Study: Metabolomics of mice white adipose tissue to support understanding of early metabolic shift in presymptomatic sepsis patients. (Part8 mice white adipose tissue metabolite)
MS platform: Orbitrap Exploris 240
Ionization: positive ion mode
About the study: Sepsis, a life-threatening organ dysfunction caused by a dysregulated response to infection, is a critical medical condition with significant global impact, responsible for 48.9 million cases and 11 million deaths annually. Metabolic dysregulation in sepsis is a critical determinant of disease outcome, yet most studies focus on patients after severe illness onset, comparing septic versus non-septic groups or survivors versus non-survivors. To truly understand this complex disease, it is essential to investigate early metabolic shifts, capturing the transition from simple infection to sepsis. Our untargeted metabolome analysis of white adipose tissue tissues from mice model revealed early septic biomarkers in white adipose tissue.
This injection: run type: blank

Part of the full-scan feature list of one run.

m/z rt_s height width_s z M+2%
170.117 410 3.8e6 3 1 -
188.128 410 7.3e5 3 - -
210.110 410 6.8e5 3 - -
172.133 412 2.5e6 5 1 -
194.115 412 2.2e6 4 1 -
155.107 412 1.3e6 4 1 -
226.141 412 9.7e5 4 1 -
652.412 412 7.6e5 3 - -
173.117 412 7.2e5 4 - -
95.085 414 4.6e5 7 - -
159.065 414 5.8e6 3 1 -
236.113 414 4.5e6 3 1 -
267.132 414 2.3e6 3 - -
200.128 414 1.7e6 3 1 -
245.149 414 6.1e5 3 - -
241.068 414 4.5e5 3 - -
217.107 415 2.1e6 3 1 -
696.438 415 5.6e5 3 1 -
348.722 415 4.7e5 3 - -
276.181 417 1.2e6 3 - -
379.249 417 6.1e5 3 2 -
227.175 417 4.5e5 3 - -
401.262 419 8.9e5 3 2 -
320.207 420 1.4e6 3 - -
423.275 421 8.1e5 3 2 -
445.288 422 1.0e6 3 2 -
467.301 424 9.8e5 3 2 -
203.121 424 6.7e5 4 1 -
364.233 424 5.8e5 3 - -
489.315 425 9.1e5 3 2 -
511.328 426 9.5e5 3 2 -
88.022 426 6.5e5 3 - -
241.204 427 3.5e6 3 2 -
533.341 428 8.1e5 3 2 -
280.238 428 5.1e5 3 - -
159.065 428 2.8e6 4 1 -
219.138 428 1.1e6 3 - -
335.134 428 6.0e5 4 - -
229.143 428 5.3e5 3 - -
352.160 429 2.8e7 3 1 3
275.113 429 1.5e7 3 1 2
357.116 429 6.5e6 3 1 -
366.176 429 1.5e6 3 1 -
229.227 429 9.8e5 3 - -
373.090 429 8.7e5 3 - -
555.354 429 8.2e5 3 2 -
577.367 430 8.1e5 3 2 -
209.201 430 7.1e6 3 1 -
223.130 430 4.7e5 5 - -
599.380 431 6.3e5 3 2 -
218.211 433 4.9e7 3 1 1
251.185 433 2.2e6 5 1 -
262.218 433 6.4e5 3 - -
273.167 433 5.7e5 5 - -
177.112 434 1.3e6 3 - -
103.039 434 1.2e6 3 - -
262.238 434 1.1e6 3 - -
199.094 434 8.8e5 3 - -
121.050 434 5.0e5 3 - -
183.078 435 2.6e6 3 - -
155.047 435 1.0e6 3 - -
216.196 436 2.7e6 3 - -
198.185 436 6.5e5 3 - -
336.165 436 4.9e5 3 - -
161.096 436 3.7e6 3 1 -
88.021 436 1.2e6 3 - -
179.107 436 9.1e5 3 - -
179.961 436 7.3e5 3 - -
151.112 436 7.1e5 3 - -
223.130 436 5.7e5 3 - -
133.101 436 5.1e5 3 - -
836.973 436 5.1e5 4 - -
792.976 436 4.6e5 3 - -
225.018 436 4.6e5 3 - -
174.185 437 7.5e6 3 - -
231.207 437 2.4e6 3 - -
211.094 437 7.7e5 7 - -
225.043 437 5.8e5 3 - -
203.128 437 5.8e5 3 - -
202.144 437 5.2e5 3 - -
189.112 437 5.1e5 5 - -
171.102 437 4.7e5 4 - -
367.238 438 2.4e6 3 - -
234.206 439 2.5e7 3 1 -
163.133 439 1.6e7 3 1 -
107.070 439 6.8e6 3 - -
89.060 439 4.7e6 3 - -
101.096 439 1.8e6 3 - -
185.114 439 9.1e5 3 - -
83.086 439 5.7e5 4 - -
172.133 440 1.6e6 4 - -
227.125 440 1.1e6 3 - -
155.107 440 8.8e5 7 - -
195.099 440 4.8e5 4 - -
129.091 441 7.6e5 3 - -
198.149 442 9.5e5 3 - -
200.074 442 5.3e5 3 - -
177.127 442 9.2e5 3 - -
171.149 443 3.5e7 3 1 -
322.210 443 5.0e6 3 - -
300.228 443 4.1e6 3 1 -
255.207 443 2.9e6 3 - -
89.071 443 1.7e6 3 - -
232.191 443 8.7e5 3 - -
186.149 443 6.3e5 5 - -
227.212 443 5.2e5 3 - -
341.244 443 4.5e5 3 - -
200.165 444 6.0e6 3 1 -
222.146 444 3.0e6 3 - -
254.173 444 2.6e6 3 1 -
207.159 444 2.3e6 3 - -
183.138 444 1.2e6 4 - -
201.149 444 5.7e5 4 - -
165.127 444 5.5e5 3 - -
225.043 444 4.5e5 3 - -
289.212 444 1.2e6 3 - -
95.086 444 1.1e6 4 - -
113.096 444 4.7e5 3 - -
243.207 445 7.8e5 2 - -
355.136 446 7.2e5 3 - -
350.181 446 1.7e6 3 - -
273.133 446 5.5e5 3 - -
309.227 448 8.5e5 5 - -
219.047 448 4.9e5 3 - -
255.157 449 6.7e5 3 - -
293.196 452 4.6e5 4 - -
187.126 452 1.0e7 3 1 -
212.165 454 1.0e6 4 - -
214.090 454 3.9e6 3 1 -
158.027 454 9.1e5 4 - -
236.072 454 7.8e5 3 - -
214.180 455 2.1e6 3 - -
236.162 455 9.5e5 3 - -
197.151 455 8.2e5 3 - -
268.188 455 6.6e5 3 - -
109.065 455 5.8e5 3 - -
640.391 455 4.6e5 3 - -
364.197 456 7.4e6 3 1 -
369.152 456 2.4e6 3 - -
287.149 456 2.1e6 3 - -
347.170 456 1.2e6 3 - -
203.128 457 9.3e5 3 - -
216.196 457 7.4e5 3 - -
417.265 457 5.4e5 3 - -
232.191 457 4.7e5 2 - -
238.178 457 4.5e5 3 - -
181.122 458 9.9e5 3 - -
461.291 458 8.7e5 3 - -
439.278 458 7.7e5 3 2 -
483.304 458 8.3e5 3 - -
505.317 458 7.9e5 3 2 -
246.243 459 2.0e7 3 1 -
381.254 459 1.2e6 3 - -
527.330 459 7.4e5 3 2 -
549.343 459 7.3e5 3 - -
87.044 460 2.2e6 3 - -
205.143 460 1.2e6 3 - -
571.356 460 5.8e5 3 - -
332.161 460 2.7e6 3 1 -
257.222 460 1.2e6 3 - -
315.134 460 7.7e5 3 - -
144.138 460 7.4e5 3 - -
186.149 460 6.5e5 4 - -
241.141 460 6.4e5 3 - -
337.116 460 5.7e5 3 - -
163.075 461 8.6e5 3 - -
202.217 462 5.6e6 3 - -
87.080 463 1.5e7 5 - -
244.227 463 2.9e6 3 - -
132.958 463 2.2e6 191 - -
259.238 463 1.7e6 3 - -
226.180 464 1.3e7 3 1 -
262.238 464 8.6e6 3 1 -
244.191 464 5.1e6 3 - -
266.173 464 1.7e6 3 - -
267.195 464 5.0e5 4 - -
200.164 464 4.6e5 3 - -
495.224 464 1.5e6 3 1 -
378.212 464 1.3e6 3 - -
299.062 464 5.5e5 3 - -
192.138 464 4.7e5 3 - -
228.196 465 8.3e7 3 1 1
250.178 465 2.9e7 3 1 -
282.204 465 1.8e7 3 1 -
211.169 465 7.0e6 3 1 -
193.159 465 6.6e6 3 1 -
175.148 465 4.0e6 3 1 -
229.180 465 3.0e6 3 1 -
266.152 465 2.9e6 3 1 -
243.195 465 1.5e6 3 - -
298.178 465 1.2e6 3 - -
242.211 465 1.2e6 3 - -
177.055 465 1.1e6 3 - -
74.096 465 1.0e6 164 - -
109.101 465 9.8e5 5 - -
227.212 465 8.6e5 3 - -
163.039 465 4.8e5 5 - -
210.185 465 4.7e5 3 - -
97.101 465 4.7e5 3 - -
95.085 466 5.8e5 7 - -
